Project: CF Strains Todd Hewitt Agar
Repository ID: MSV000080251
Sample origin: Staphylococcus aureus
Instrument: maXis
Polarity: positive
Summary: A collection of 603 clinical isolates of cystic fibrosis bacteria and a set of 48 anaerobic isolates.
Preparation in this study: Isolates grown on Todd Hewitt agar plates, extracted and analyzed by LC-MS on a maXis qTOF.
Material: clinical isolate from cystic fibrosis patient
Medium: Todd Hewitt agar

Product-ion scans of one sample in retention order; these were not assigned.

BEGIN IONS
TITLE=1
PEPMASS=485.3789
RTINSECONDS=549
97.0653 10
121.1094 7
133.8704 9
155.0717 9
160.0698 8
206.8722 8
217.1119 9
259.1692 8
310.1349 8
311.2948 8
393.2079 8
469.2569 8
483.3628 15
485.3773 100
END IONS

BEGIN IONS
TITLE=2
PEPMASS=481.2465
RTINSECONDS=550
109.1120 10
152.0614 10
159.0819 16
171.0778 17
191.0879 10
213.0943 11
328.2139 10
425.1826 10
426.2018 12
438.4098 11
465.2392 10
478.3364 10
479.3629 10
481.2472 100
END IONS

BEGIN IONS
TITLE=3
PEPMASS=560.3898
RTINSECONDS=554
137.8183 21
144.1055 17
205.1230 17
239.0912 43
239.2361 23
240.1268 17
285.1216 20
337.1731 21
391.2115 22
448.2667 23
451.2236 31
478.0695 17
557.4146 17
560.3912 100
END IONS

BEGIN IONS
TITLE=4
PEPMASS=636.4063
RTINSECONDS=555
107.9749 16
219.1752 31
250.1757 19
272.1350 17
279.1616 18
318.1966 15
334.2086 17
366.1516 16
395.2249 16
442.2809 20
461.7434 16
464.2565 20
554.4094 20
636.4019 100
END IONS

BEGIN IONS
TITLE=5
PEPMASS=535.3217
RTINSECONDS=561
122.0659 15
171.0700 16
209.1228 16
211.0594 20
213.0770 36
235.1698 19
250.1458 16
282.2764 15
299.3105 14
354.2000 15
370.4589 15
423.1956 32
475.3100 33
535.3229 100
END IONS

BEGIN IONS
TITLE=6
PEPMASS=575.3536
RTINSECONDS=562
252.0898 20
336.3238 13
348.1393 13
460.2688 15
461.2946 16
462.2922 22
463.2337 50
464.2399 30
465.2483 28
515.3300 15
572.3984 18
573.4250 89
573.5164 19
575.3548 100
END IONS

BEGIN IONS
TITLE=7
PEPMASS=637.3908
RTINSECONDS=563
209.0818 20
211.0977 100
212.0984 23
213.1001 14
251.0916 12
253.1038 12
260.1654 13
271.1221 21
288.1535 13
575.3468 16
577.3719 18
577.4105 12
635.3752 51
637.3854 64
END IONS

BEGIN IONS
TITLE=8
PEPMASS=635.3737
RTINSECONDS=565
191.0700 17
205.0846 16
209.0812 45
211.0941 44
251.0903 44
262.1411 15
267.1238 16
270.1065 14
325.1671 16
351.1024 18
575.3502 14
632.4092 50
633.4124 55
635.3727 100
END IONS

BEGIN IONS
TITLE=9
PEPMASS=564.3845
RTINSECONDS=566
218.1194 25
239.0491 38
259.1416 24
280.1137 28
282.2787 27
364.2426 23
370.2585 52
371.2566 21
392.2386 79
452.2458 48
482.3830 38
504.3626 62
505.3649 24
564.3842 100
END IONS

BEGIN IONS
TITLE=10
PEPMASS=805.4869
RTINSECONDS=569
175.1395 19
361.1814 25
415.1724 62
471.2387 82
472.2391 31
527.2961 100
528.3026 54
563.2291 35
565.5106 21
581.2480 21
619.2928 19
731.4106 20
744.4593 21
805.4815 65
END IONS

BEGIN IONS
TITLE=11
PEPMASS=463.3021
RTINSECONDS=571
50.0545 12
107.0844 12
109.0725 15
134.0199 10
141.0554 15
153.1271 10
175.1080 12
213.0275 11
239.0980 11
311.0948 10
351.1765 23
352.1870 18
424.3391 14
463.3017 100
END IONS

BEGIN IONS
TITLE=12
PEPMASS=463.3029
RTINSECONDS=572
111.0455 14
141.0551 37
142.0547 19
157.0472 14
159.0631 13
289.9594 13
351.1755 52
352.1743 12
353.1909 23
405.3016 14
405.3311 14
460.0828 13
460.3483 12
463.3048 100
END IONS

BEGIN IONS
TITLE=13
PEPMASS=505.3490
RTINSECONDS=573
136.9797 15
147.0536 16
149.0224 15
153.0953 14
169.8658 18
349.2381 17
391.2085 21
393.2258 50
394.2307 18
439.3139 15
461.2135 14
503.2821 33
503.3294 62
505.3485 100
END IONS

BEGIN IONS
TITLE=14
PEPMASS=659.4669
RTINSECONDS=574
212.0655 12
238.0665 11
256.1253 11
312.1413 12
335.2147 14
368.2116 24
391.2917 12
439.2049 27
495.2644 43
542.3631 17
551.3234 52
607.3941 33
657.3626 15
659.4656 100
END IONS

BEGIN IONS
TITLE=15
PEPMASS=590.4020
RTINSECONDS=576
177.0881 5
222.1131 6
247.0916 4
265.1725 6
276.1245 5
278.1739 7
281.1627 4
310.3138 6
327.2354 5
346.2668 6
359.2655 5
478.2778 24
479.2771 14
590.4030 100
END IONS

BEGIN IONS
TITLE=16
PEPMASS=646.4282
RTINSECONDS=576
159.0781 10
223.0998 13
234.1502 20
241.1062 24
262.1447 18
278.1382 15
280.1534 16
283.1129 12
515.3279 10
586.4077 30
587.4120 18
590.4032 14
644.4136 32
646.4286 100
END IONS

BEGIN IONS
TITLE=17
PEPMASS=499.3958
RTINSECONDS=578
85.1002 5
125.0170 4
134.0039 4
149.1388 4
184.8954 5
193.0964 5
231.2151 4
348.8442 4
364.8519 4
383.2864 4
397.2430 4
413.3264 4
493.2627 4
499.3965 100
END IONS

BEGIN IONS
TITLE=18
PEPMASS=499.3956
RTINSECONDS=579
107.0864 7
123.1160 6
126.9806 6
167.0815 6
194.1253 7
201.1650 7
211.1140 6
309.2113 7
371.1567 6
397.2251 10
442.2976 6
442.3311 7
497.3727 9
499.3963 100
END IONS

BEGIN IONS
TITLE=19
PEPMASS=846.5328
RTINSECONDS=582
132.1059 12
279.1584 10
477.3174 12
495.3268 11
675.4058 10
783.5058 12
786.5013 11
786.5220 18
787.5137 10
843.5311 16
843.6412 15
844.5217 15
844.6349 20
846.5365 100
END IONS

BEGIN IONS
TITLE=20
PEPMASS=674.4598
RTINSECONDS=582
197.0827 14
293.1714 16
432.1971 13
561.3296 16
562.3340 19
568.4224 22
570.4241 14
615.3784 14
617.3978 26
617.4102 36
671.4565 25
671.5199 26
672.4510 36
674.4582 100
END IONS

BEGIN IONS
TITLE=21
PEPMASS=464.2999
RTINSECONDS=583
109.1036 10
150.8601 9
190.0851 24
194.0440 15
222.0399 100
223.0437 22
236.2417 9
271.2176 10
278.1021 74
279.1042 24
297.8039 10
334.1648 25
446.4292 10
464.3034 14
END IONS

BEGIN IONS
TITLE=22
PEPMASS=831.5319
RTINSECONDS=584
102.0896 16
286.8229 15
289.2385 16
325.1785 17
328.1238 18
374.2295 15
521.8511 17
577.3810 19
749.5261 18
767.4814 17
771.5148 36
772.5170 41
827.5664 18
831.5271 100
END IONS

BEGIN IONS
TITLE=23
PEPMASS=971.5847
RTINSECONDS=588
259.1671 27
260.1713 35
260.2102 9
269.1035 9
349.1486 12
437.3863 9
493.2448 9
548.8392 9
677.3924 9
694.3715 10
734.4327 11
938.5767 13
939.5941 22
971.5826 100
END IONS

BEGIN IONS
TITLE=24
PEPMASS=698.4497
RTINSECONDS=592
87.0434 27
87.0608 15
93.0899 15
164.0073 17
179.1188 19
200.1188 23
203.1240 26
225.2777 14
315.2782 17
398.2462 18
413.2544 18
573.4098 15
663.1097 15
698.4487 100
END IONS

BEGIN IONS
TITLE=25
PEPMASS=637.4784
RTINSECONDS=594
105.0331 19
149.0223 19
205.1645 32
228.1345 17
269.1494 20
289.1902 20
317.1837 66
335.1962 37
353.2059 25
391.2593 19
413.2697 16
477.3170 100
478.3145 27
577.4562 17
END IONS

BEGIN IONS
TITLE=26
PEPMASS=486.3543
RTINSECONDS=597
123.0819 7
162.0502 6
181.0822 7
218.1382 6
244.1078 9
245.0922 6
262.1100 6
264.1101 7
321.1293 6
331.1881 6
374.2280 65
374.9220 9
375.2356 17
486.3525 100
END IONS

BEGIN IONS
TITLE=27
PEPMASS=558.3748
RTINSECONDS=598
160.1150 42
195.0669 84
197.0756 35
223.0593 48
223.0967 51
234.1110 40
237.1098 67
241.0719 54
386.2323 100
498.3539 55
499.3733 42
555.3270 34
556.4244 38
558.3711 86
END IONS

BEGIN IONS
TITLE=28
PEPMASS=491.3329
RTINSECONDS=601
140.0680 12
184.9766 12
185.0793 11
199.1346 11
221.0784 12
268.0937 11
317.7041 12
336.8014 12
367.3434 11
380.2125 14
488.3787 15
489.3119 15
489.3951 15
491.3333 100
END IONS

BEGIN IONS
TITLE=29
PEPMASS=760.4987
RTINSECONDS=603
184.0778 12
237.1130 10
281.1021 14
283.1222 17
293.1735 18
305.0976 9
380.1751 11
398.1928 11
477.3176 12
632.4672 9
698.4535 9
700.4672 15
757.4957 14
760.4979 100
END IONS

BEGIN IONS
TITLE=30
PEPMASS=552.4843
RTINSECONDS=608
89.0570 11
97.0694 12
163.1101 14
231.1021 22
232.0918 11
236.1262 20
268.2960 12
319.2088 11
325.3076 12
383.2171 11
397.2954 11
401.1642 11
509.2682 13
550.6278 100
END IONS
